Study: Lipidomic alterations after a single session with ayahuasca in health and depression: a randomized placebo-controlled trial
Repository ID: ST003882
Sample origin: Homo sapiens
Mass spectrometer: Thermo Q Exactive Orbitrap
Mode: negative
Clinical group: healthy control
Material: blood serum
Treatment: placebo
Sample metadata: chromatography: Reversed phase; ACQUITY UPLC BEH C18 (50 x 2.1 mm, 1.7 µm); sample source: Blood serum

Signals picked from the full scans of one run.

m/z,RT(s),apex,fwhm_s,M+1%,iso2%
467.3737,709,2.1e5,4,-,-
385.2959,709,2.0e5,7,-,-
101.0608,709,1.9e5,5,-,-
285.2708,710,4.4e5,78,-,-
211.1339,710,4.4e5,88,-,-
371.1712,710,4.3e5,75,-,-
227.0537,710,2.7e5,4,-,-
396.1464,710,2.5e5,7,-,-
213.0769,710,2.5e5,23,-,-
543.2826,710,2.3e5,7,-,-
485.3090,710,2.2e5,9,-,-
391.2338,710,2.0e5,16,-,-
314.1686,710,2.0e5,14,-,-
509.4206,710,1.8e5,4,-,-
492.2453,710,1.8e5,7,-,-
128.0354,710,1.8e5,5,-,-
411.1792,711,2.8e5,12,-,-
319.1398,711,2.8e5,77,-,-
494.2238,711,2.8e5,7,-,-
443.0455,711,2.4e5,9,-,-
369.2645,711,2.4e5,17,-,-
141.0921,711,2.0e5,6,-,-
141.0123,711,2.0e5,4,-,-
405.2130,711,3.9e5,54,-,-
311.2592,711,3.4e5,87,-,-
311.2228,711,3.2e5,89,-,-
389.2903,711,2.9e5,46,-,-
495.4418,711,2.9e5,41,-,-
197.0820,711,2.8e5,8,-,-
387.2390,711,2.7e5,10,-,-
208.0155,711,2.2e5,19,-,-
415.2704,711,2.0e5,14,-,-
508.2396,711,2.0e5,9,-,-
239.1288,712,4.4e5,104,-,-
183.1026,712,3.5e5,119,-,-
487.2907,712,3.4e5,84,-,-
243.1964,712,2.9e5,48,-,-
461.3123,712,2.6e5,14,-,-
325.1062,712,2.4e5,4,-,-
459.2964,712,2.3e5,8,-,-
413.3273,712,2.1e5,9,-,-
122.0328,712,1.5e5,6,-,-
392.1564,713,2.6e5,6,-,-
670.5735,713,2.4e5,9,-,-
320.1099,713,2.3e5,16,-,-
349.1420,713,2.1e5,19,-,-
536.2718,713,2.0e5,6,-,-
415.1974,713,4.1e5,53,-,-
517.3014,713,3.8e5,53,-,-
297.1347,713,2.7e5,59,-,-
357.2283,713,2.6e5,72,-,-
467.2052,713,2.3e5,14,-,-
167.9317,713,2.3e5,4,-,-
432.9509,713,2.1e5,7,96,-
293.0800,713,2.0e5,6,-,-
353.2699,713,1.8e5,7,-,-
256.2001,714,3.9e5,21,-,-
459.3271,714,3.4e5,91,-,-
125.0971,714,3.1e5,113,-,-
357.1557,714,3.1e5,4,-,-
145.0870,714,2.5e5,9,-,-
475.2548,715,4.7e5,69,-,-
489.2706,715,3.8e5,92,-,-
171.0663,715,3.3e5,119,-,-
257.1760,715,2.9e5,105,-,-
214.1531,715,2.6e5,39,-,-
131.0713,715,2.5e5,10,-,-
197.1182,715,2.4e5,5,-,-
501.2704,715,2.2e5,12,-,-
361.2234,716,4.2e5,70,-,-
473.2784,716,4.1e5,48,-,-
503.2862,716,3.8e5,53,-,-
294.1792,716,3.8e5,89,-,-
245.1394,716,3.5e5,85,-,-
269.1760,716,3.4e5,94,-,-
523.2556,716,3.4e5,43,-,-
353.3060,716,3.2e5,33,-,-
347.2075,716,2.6e5,44,-,-
108.9965,716,2.5e5,40,-,-
397.1618,716,2.5e5,12,-,-
533.2962,716,2.5e5,14,-,-
225.1497,716,2.2e5,6,-,-
478.2299,716,2.1e5,8,-,-
291.1452,716,1.9e5,6,-,-
203.0924,716,1.7e5,4,-,-
227.1290,716,4.7e5,93,-,-
371.2075,716,4.4e5,58,-,-
287.1865,716,4.4e5,62,-,-
283.1552,716,4.0e5,77,-,-
329.2333,716,3.7e5,87,-,-
283.1184,716,3.0e5,100,-,-
377.1821,716,2.7e5,38,-,-
281.1397,716,1.9e5,6,-,-
475.1747,716,1.9e5,6,-,-
371.2437,716,1.9e5,12,-,-
325.2384,717,4.4e5,75,-,-
417.3224,717,4.1e5,87,-,-
313.1295,717,3.8e5,82,-,-
213.1133,717,3.6e5,119,-,-
457.2807,717,3.5e5,87,-,-
385.2232,717,3.2e5,40,-,-
127.0400,717,3.0e5,69,-,-
459.2237,717,2.8e5,41,-,-
397.2236,717,2.7e5,8,-,-
311.1498,717,2.5e5,14,-,-
378.9851,717,1.7e5,5,-,-
361.1870,718,4.6e5,88,-,-
391.1977,718,4.3e5,14,-,-
184.0979,718,4.2e5,96,-,-
327.1450,718,4.0e5,40,-,-
367.2852,718,3.7e5,35,-,-
173.0818,718,3.4e5,111,-,-
447.2236,718,3.2e5,71,-,-
549.5250,718,2.9e5,57,-,-
317.1240,718,2.5e5,7,-,-
439.3789,718,2.3e5,9,-,-
559.3118,718,2.2e5,9,-,-
172.1060,718,2.1e5,9,-,-
451.3792,718,2.0e5,9,-,-
178.9781,718,1.8e5,4,-,-
315.1810,719,4.6e5,98,-,-
396.1463,719,4.2e5,74,-,-
461.2395,719,4.2e5,56,-,-
198.1135,719,3.4e5,107,-,-
401.2543,719,3.1e5,61,-,-
211.0976,719,2.8e5,54,-,-
135.0451,719,2.4e5,20,-,-
591.5718,719,2.4e5,9,-,-
287.0448,719,2.0e5,7,-,-
403.2701,719,3.4e5,80,-,-
125.0431,719,3.1e5,89,-,-
509.3536,719,2.8e5,30,-,-
467.3739,719,2.5e5,32,-,-
491.2490,719,2.4e5,9,-,-
270.2158,719,2.2e5,8,-,-
170.9112,719,2.1e5,11,-,-
355.1528,719,1.9e5,7,-,-
197.9631,720,3.0e5,26,-,-
483.1734,720,2.3e5,5,-,-
387.2753,720,2.1e5,13,-,-
131.0713,720,1.9e5,6,-,-
330.1642,720,1.6e5,5,-,-
271.1916,721,4.3e5,105,-,-
227.0925,721,4.2e5,126,-,-
303.1449,721,4.2e5,86,-,-
212.1292,721,4.0e5,91,-,-
418.2155,721,2.8e5,41,-,-
187.0099,721,2.3e5,7,-,-
341.2061,721,2.3e5,8,-,-
144.1110,721,2.1e5,15,-,-
187.0613,721,2.0e5,12,-,-
305.1607,721,4.6e5,70,-,-
296.0654,721,4.3e5,65,-,-
178.1237,721,4.0e5,108,-,-
270.2521,721,3.8e5,82,-,-
345.1918,721,3.8e5,87,-,-
266.1515,721,3.7e5,82,-,-
531.2820,721,3.7e5,81,-,-
287.1501,721,3.5e5,100,-,-
343.1398,721,3.3e5,18,-,-
197.0820,721,2.9e5,6,-,-
377.2181,721,2.8e5,76,-,-
267.1237,721,2.6e5,7,-,-
391.2338,721,2.3e5,15,-,-
245.1759,721,2.3e5,20,-,-
255.0876,721,2.1e5,7,-,-
167.0713,721,2.0e5,7,-,-
457.9987,721,1.7e5,7,-,-
433.2082,722,4.4e5,81,-,-
192.1394,722,4.3e5,47,-,-
327.2176,722,3.1e5,57,-,-
137.0607,722,2.7e5,86,-,-
277.1294,722,2.5e5,7,-,-
314.1684,722,2.2e5,8,-,-
141.0123,722,1.9e5,11,-,-
419.2400,722,1.8e5,5,-,-
363.2028,723,4.5e5,79,-,-
411.3480,723,4.3e5,72,-,-
173.0041,723,2.5e5,20,-,-
112.0768,723,2.5e5,17,-,-
379.1976,724,3.7e5,85,-,-
425.3273,724,3.0e5,77,-,-
369.1916,724,2.8e5,23,-,-
471.2595,724,2.6e5,38,-,-
395.1662,724,2.5e5,11,-,-
424.3878,724,2.5e5,9,-,-
478.2293,724,2.3e5,14,-,-
269.1029,724,2.3e5,16,-,-
297.2074,724,2.2e5,4,-,-
427.3061,724,2.0e5,17,-,-
366.9932,724,1.8e5,7,-,-
501.3070,724,3.0e5,43,-,-
382.3409,724,2.6e5,30,-,-
369.2644,724,2.3e5,15,-,-
264.1604,724,2.0e5,4,-,-
257.2123,725,4.1e5,59,-,-
399.2387,725,3.6e5,94,-,-
301.2021,725,3.5e5,106,-,-
409.3321,725,2.6e5,51,-,-
357.1558,726,2.6e5,9,-,-
525.2475,726,2.2e5,6,-,-
422.2053,726,2.2e5,5,-,-
371.2437,726,2.2e5,7,-,-
347.1711,726,3.9e5,84,-,-
433.2441,726,3.6e5,90,-,-
229.1808,726,3.5e5,75,-,-
443.2284,726,3.1e5,56,-,-
409.4048,726,2.6e5,39,-,-
313.2749,726,2.5e5,40,-,-
352.2128,726,2.0e5,11,-,-
375.2388,727,3.9e5,91,-,-
261.1344,727,3.1e5,45,-,-
273.0982,727,2.7e5,27,-,-
436.1823,727,2.6e5,16,-,-
313.2021,727,2.5e5,5,-,-
149.0607,727,2.4e5,26,-,-
302.9991,727,2.1e5,28,-,-
341.2332,728,4.4e5,64,-,-
507.4780,728,4.0e5,80,-,-
429.2493,728,3.7e5,61,-,-
172.1424,728,3.4e5,100,-,-
206.9945,728,3.4e5,62,-,-
291.1450,728,2.2e5,25,-,-
501.2705,728,2.2e5,13,-,-
166.0872,728,1.9e5,7,-,-
122.0329,728,1.7e5,6,-,-
187.1339,729,4.1e5,52,-,-
202.0294,729,3.6e5,8,-,-
457.2449,729,3.5e5,81,-,-
217.0137,729,3.3e5,15,-,-
299.2228,729,3.1e5,100,-,-
383.3167,729,3.0e5,37,-,-
447.2713,729,3.0e5,10,-,-
141.0225,729,2.7e5,8,-,-
468.3078,729,2.6e5,14,-,-
165.0669,729,2.4e5,21,-,-
469.0289,729,2.2e5,8,-,-
325.1422,729,2.1e5,4,-,-
287.0448,729,2.1e5,5,-,-
172.1061,729,2.0e5,6,-,-
425.1946,729,1.9e5,7,-,-
259.0819,729,1.8e5,5,-,-
194.9887,729,1.7e5,7,-,-
215.1652,729,4.0e5,91,-,-
429.2128,729,3.9e5,64,-,-
315.2539,729,2.5e5,9,-,-
413.2543,729,2.3e5,7,-,-
211.0589,729,2.1e5,9,-,-
253.1435,730,3.1e5,38,-,-
267.1235,730,2.7e5,8,-,-
365.2361,730,2.5e5,12,-,-
359.2440,730,2.5e5,35,-,-
297.1705,730,2.3e5,22,-,-
397.2238,730,2.2e5,9,-,-
537.4885,730,2.0e5,14,-,-
261.1708,730,1.8e5,9,-,-
345.2282,731,4.6e5,62,-,-
403.2338,731,4.3e5,85,-,-
283.2281,731,3.0e5,90,-,-
431.1917,731,2.5e5,55,-,-
328.1838,731,1.7e5,5,-,-
207.0663,731,1.7e5,6,-,-
139.0764,732,3.3e5,98,-,-
319.1763,732,3.1e5,95,-,-
341.1603,732,3.0e5,33,-,-
397.3321,732,2.9e5,69,-,-
320.1098,732,2.8e5,22,-,-
487.2545,732,2.6e5,68,-,-
208.0155,732,2.5e5,33,-,-
467.2053,732,2.3e5,11,-,-
279.1633,732,2.1e5,7,-,-
201.1497,732,1.9e5,12,-,-
438.1984,732,1.8e5,6,-,-
439.3794,732,1.8e5,8,-,-
197.9301,732,1.8e5,9,-,-
419.2400,732,1.8e5,6,-,-
473.2388,732,3.4e5,62,-,-
355.1531,732,2.2e5,4,-,-
353.2698,732,2.1e5,15,-,-
313.2385,733,4.2e5,78,-,-
141.0225,733,2.6e5,6,-,-
273.0983,733,2.3e5,3,-,-
187.0612,733,2.3e5,30,-,-
295.1536,733,2.0e5,9,-,-
153.0921,734,3.7e5,99,-,-
419.2652,734,3.1e5,77,-,-
475.2909,734,3.0e5,58,-,-
459.2237,734,2.5e5,11,-,-
321.1112,734,2.4e5,18,-,-
501.3066,734,2.4e5,4,-,-
150.0018,734,2.3e5,6,-,-
277.1294,734,2.0e5,5,-,-
432.9505,734,1.8e5,8,-,-
355.2491,734,1.6e5,4,-,-
661.5482,735,3.4e5,88,-,-
131.0713,735,2.2e5,19,-,-
351.2518,735,2.2e5,20,-,-
145.0870,735,2.2e5,19,-,-
437.1951,735,2.0e5,9,-,-
303.1814,735,3.5e5,113,-,-
349.1421,735,3.2e5,66,-,-
233.1029,735,2.0e5,12,-,-
477.2703,736,3.8e5,25,-,-
387.2388,736,2.6e5,6,-,-
357.1559,736,2.5e5,14,-,-
380.1574,736,2.5e5,19,-,-
281.1744,736,2.3e5,20,-,-
355.2126,736,2.1e5,6,-,-
187.0976,737,4.4e5,97,-,-
311.1499,737,2.3e5,22,-,-
423.1791,737,3.7e5,97,-,-
387.1660,737,3.4e5,89,-,-
436.1826,737,2.5e5,12,-,-
335.1266,737,2.3e5,15,-,-
427.2340,737,2.1e5,6,-,-
155.1077,738,4.5e5,64,-,-
309.1736,738,3.8e5,108,-,-
253.1074,738,2.6e5,60,-,-
247.1186,738,2.1e5,17,-,-
339.1213,738,1.5e5,7,-,-
127.0764,739,3.7e5,97,-,-
217.0138,739,3.6e5,10,-,-
141.0223,739,2.9e5,8,-,-
343.2488,739,2.0e5,3,-,-
447.0350,739,1.9e5,5,-,-
471.2599,740,2.3e5,7,-,-
330.1644,740,2.0e5,11,-,-
126.0924,740,1.8e5,5,-,-
289.1293,740,4.5e5,114,-,-
327.1906,740,3.6e5,104,-,-
305.1758,740,3.3e5,101,-,-
325.2008,740,3.2e5,85,-,-
117.0558,740,2.2e5,25,-,-
621.0007,740,2.2e5,11,-,-
392.1564,740,1.9e5,6,-,-
253.0847,740,1.8e5,6,-,-
413.3270,740,1.8e5,8,-,-
373.2232,741,4.1e5,73,-,-
517.3009,741,3.5e5,4,-,-
531.3172,741,3.0e5,33,-,-
561.3266,741,2.9e5,87,-,-
241.0714,741,2.7e5,19,-,-
425.3640,741,2.3e5,9,-,-
377.9667,741,2.1e5,8,-,-
293.0800,741,2.1e5,11,-,-
351.1577,741,2.0e5,6,-,-
197.1183,741,1.9e5,9,-,-
339.1579,741,1.9e5,5,-,-
473.2813,742,4.6e5,34,-,-
285.1708,742,3.3e5,92,-,-
408.1897,742,3.3e5,82,-,-
643.5546,742,3.1e5,128,-,-
424.3876,742,2.2e5,5,-,-
668.6026,742,2.0e5,6,-,-
195.1027,742,2.0e5,4,-,-
413.2904,742,1.7e5,4,-,-
227.0537,742,2.5e5,15,-,-
397.1996,742,2.3e5,4,-,-
194.9887,742,2.1e5,6,-,-
279.1635,742,1.9e5,9,-,-
203.0926,743,2.8e5,41,-,-
231.1237,743,2.5e5,97,-,-
269.1395,744,3.4e5,90,-,-
197.9632,744,2.1e5,33,-,-
297.2070,744,1.9e5,4,-,-
317.1241,745,2.1e5,51,-,-
385.2231,745,2.0e5,5,-,-
341.2228,745,2.0e5,11,-,-
533.2961,745,1.9e5,9,-,-
333.1919,745,3.3e5,103,-,-
343.2123,745,3.1e5,100,-,-
483.1732,745,2.6e5,43,-,-
523.2557,745,2.6e5,24,-,-
423.4208,745,2.4e5,43,-,-
144.1110,745,2.3e5,12,-,-
369.2643,745,2.1e5,5,-,-
135.0452,745,2.1e5,33,-,-
501.2704,746,2.2e5,18,-,-
353.0135,746,1.8e5,13,-,-
369.1681,746,1.7e5,6,-,-
417.2495,747,4.1e5,72,-,-
509.3527,747,3.3e5,21,-,-
351.2519,747,2.5e5,7,-,-
287.0448,747,2.3e5,22,-,-
501.3069,747,2.1e5,6,-,-
427.2338,747,2.1e5,7,-,-
547.3114,747,1.8e5,4,-,-
537.4886,747,1.8e5,4,-,-
299.1863,748,4.4e5,100,-,-
267.1238,748,2.5e5,21,-,-
591.5717,748,2.4e5,7,-,-
245.1759,748,2.2e5,4,-,-
172.9578,748,2.0e5,17,-,-
383.2803,748,3.7e5,84,-,-
323.1266,748,2.7e5,53,-,-
397.2236,748,2.4e5,9,-,-
355.2126,748,2.3e5,7,-,-
195.1026,748,2.1e5,8,-,-
387.2755,748,1.6e5,10,-,-
287.1138,749,4.4e5,124,-,-
